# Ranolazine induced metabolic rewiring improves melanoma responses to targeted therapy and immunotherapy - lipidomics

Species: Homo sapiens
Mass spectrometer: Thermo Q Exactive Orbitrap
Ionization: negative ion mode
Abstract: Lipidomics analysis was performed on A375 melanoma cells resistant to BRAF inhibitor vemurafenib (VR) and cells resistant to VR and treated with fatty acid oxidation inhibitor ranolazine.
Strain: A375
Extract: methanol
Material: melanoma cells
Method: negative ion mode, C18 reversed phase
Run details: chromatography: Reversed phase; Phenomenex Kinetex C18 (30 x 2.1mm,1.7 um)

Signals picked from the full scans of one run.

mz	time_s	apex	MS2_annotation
146.9648	160	7.9e5
242.1760	161	2.8e5
269.2486	162	3.2e6
390.3101	162	2.1e5
599.5258	162	1.7e5
369.3012	162	4.5e5
423.3848	162	3.5e5
307.2643	163	3.3e5
357.2800	163	3.4e5
695.5645	163	1.7e5
417.3222	164	1.4e8
393.2779	164	6.0e6
403.3067	164	3.2e6
613.5414	164	2.6e6	C37H73O6-
723.5960	164	8.1e5
715.6101	164	5.8e5
420.2971	164	2.9e5
492.3465	164	2.8e5
627.5573	164	2.7e5
458.2282	164	1.8e5
141.0158	165	4.8e5
639.5572	165	4.5e5
295.2643	165	3.0e5
173.0446	165	2.2e5
457.2264	166	6.3e5
483.2229	166	3.6e5
333.2801	167	1.8e5
865.5031	168	9.1e5
482.2544	168	5.6e5
383.3171	168	2.7e5
283.2643	169	3.8e7
641.5729	169	3.8e6
365.2674	169	1.1e6
1354.7856	169	4.5e5
368.2416	169	2.4e5
351.2521	169	2.0e5
841.5033	169	3.1e5
817.5041	169	2.0e5
867.5171	170	4.3e5
855.5032	170	2.5e5
1151.7065	170	9.8e5
359.2957	170	4.5e5
309.2801	170	4.8e5
831.5033	170	1.8e5
158.9745	171	2.4e6
165.0399	172	4.0e5
149.0085	172	2.4e5
355.0890	172	1.9e5
957.5110	172	1.7e5
655.3856	173	7.0e6
658.3603	173	9.4e5
881.5193	173	6.1e5	PI 38:6, C47H79O13P [M-H]-
631.3411	173	4.7e5
869.5237	173	3.9e5
159.9746	173	2.7e5
641.3702	173	2.6e5
732.4830	173	5.6e5
807.5031	173	5.6e5	PI 32:1, C41H77O13P [M-H]-
465.4312	173	4.1e5
819.5197	173	3.8e5
397.3322	173	3.6e5
693.4725	173	3.5e5
806.4985	174	3.4e5
445.3536	175	5.2e6
857.5191	175	2.7e6
833.5192	175	2.7e6	PI 34:2, C43H79O13P [M-H]-
719.4876	175	1.7e6	PG 32:1, C38H73O10P [M-H]-
907.5350	175	5.0e5
297.2799	175	4.7e5
782.4986	175	2.8e5
389.3093	175	1.7e6
758.4984	175	1.2e6
431.3379	175	2.0e5
883.5347	176	1.2e7
859.5340	176	2.5e6
832.5135	176	5.5e5
965.5389	176	2.1e5
745.5034	176	1.5e6	PG 34:2, C40H75O10P [M-H]-
808.5135	176	9.2e5
821.5192	176	3.5e5
769.5035	176	2.2e5
945.5102	176	1.9e5
784.5140	177	8.5e5	C42H76NO10P [M-H]-
958.5183	177	6.9e5
1179.7380	177	4.3e5
820.5160	177	3.4e5
871.5345	178	1.6e6	PI 37:4, C46H81O13P [M-H]-
772.5157	178	8.3e5
847.5346	178	8.2e5	PI 35:2, C44H81O13P [M-H]-
733.5041	178	7.8e5
734.5015	178	7.1e5
771.5187	178	6.4e5
645.4506	178	2.7e5
411.3481	178	2.7e5
897.5503	178	7.0e5	PI 39:5, C48H83O13P [M-H]-
134.8935	178	6.9e5
796.5152	178	2.7e5
775.9522	178	1.7e5
822.5279	179	3.7e5
671.4663	179	3.3e5
136.8905	179	2.7e5
760.5138	180	7.1e6	PS 34:1, C40H76NO10P [M-H]-
835.5340	180	4.5e6
733.5507	180	1.5e6
311.2957	180	1.5e6
909.5503	180	1.2e6
721.5041	180	8.4e5
255.1970	180	2.5e5
387.3271	180	1.7e5
885.5500	181	3.9e7
747.5186	181	1.7e7	PG 34:1, C40H77O10P [M-H]-
861.5501	181	5.2e6	PI 36:2, C45H83O13P [M-H]-
834.5291	181	4.4e6	C46H78NO10P [M-H]-
847.4438	181	1.3e6
985.4757	181	5.8e5
736.5138	181	5.1e5
967.5536	181	3.5e5
1496.0441	181	2.1e5
683.4167	181	7.4e6
786.5294	181	6.5e6
810.5296	181	3.4e6
759.5662	181	1.4e6
686.3913	181	5.9e5
669.4017	181	4.6e5
537.4891	181	2.8e5
337.3114	181	1.7e5
659.3721	181	1.7e5
836.5439	182	5.6e6
773.5345	182	4.0e6	PG 36:2, C42H79O10P [M-H]-
911.5656	182	2.4e6	PI 40:5, C49H85O13P [M-H]-
849.5498	182	5.5e5
960.0266	182	3.1e5
425.3638	182	3.0e5
873.4592	182	2.9e5
507.4782	183	5.4e5
824.5450	183	2.9e5
875.5654	183	2.0e5
564.3443	184	6.4e6
762.5296	184	3.2e6
812.5446	184	2.0e6
747.5656	184	8.2e5
673.4816	184	4.9e5	PA 34:1, C37H71O8P [M-H]-
899.5653	184	3.4e5
346.1773	184	1.9e5
1462.8791	184	1.9e5
473.3850	184	1.5e6
750.5300	184	5.9e5
325.3112	184	4.2e5
800.5455	184	3.7e5
1082.6851	184	3.5e5
1259.8003	184	2.6e5
863.5653	185	4.0e6
788.5453	185	1.7e7
913.5811	185	1.5e6	PI 40:4, C49H87O13P [M-H]-
699.4975	185	2.2e5
326.0780	185	1.7e5
838.5604	186	4.8e6
223.0280	186	1.2e6
325.0785	186	7.1e5
239.0595	186	6.2e5
439.3794	186	2.2e5
851.5625	186	2.0e5
224.0271	186	1.8e5
814.5608	187	3.8e6	C42H78NO8P [M+CH3COO]-
775.5510	187	2.6e6
776.5486	187	2.2e6
889.5770	187	5.0e5
826.5607	187	5.0e5
761.5819	187	1.2e7
764.5453	187	7.9e6
802.5611	187	2.2e6	C42H80NO8P [M+HCOO]-
920.6322	187	1.0e6
860.6107	187	6.5e5
1464.8956	187	6.3e5
687.5428	187	5.8e5
736.4914	187	4.3e5	C39H72NNaO8P-
812.9707	187	4.2e5
761.9548	187	3.7e5
1438.8797	187	2.6e5
876.5741	187	1.8e5
1261.8157	189	1.0e6
787.5969	189	8.1e5
852.5761	189	7.0e5
1235.7998	189	6.1e5
712.4931	189	3.1e5
915.5921	189	2.8e5
487.4007	189	2.2e5
767.5193	189	2.0e5
790.5606	189	2.1e7
864.5735	189	3.5e6
828.5765	189	1.0e6
339.3268	189	8.0e5
793.5351	189	4.2e5
872.5678	189	2.0e5
775.5981	190	4.7e5
845.5074	190	4.1e5
579.5363	190	3.9e5
381.3739	190	2.7e5
339.2905	190	2.0e5
700.4937	190	1.8e5
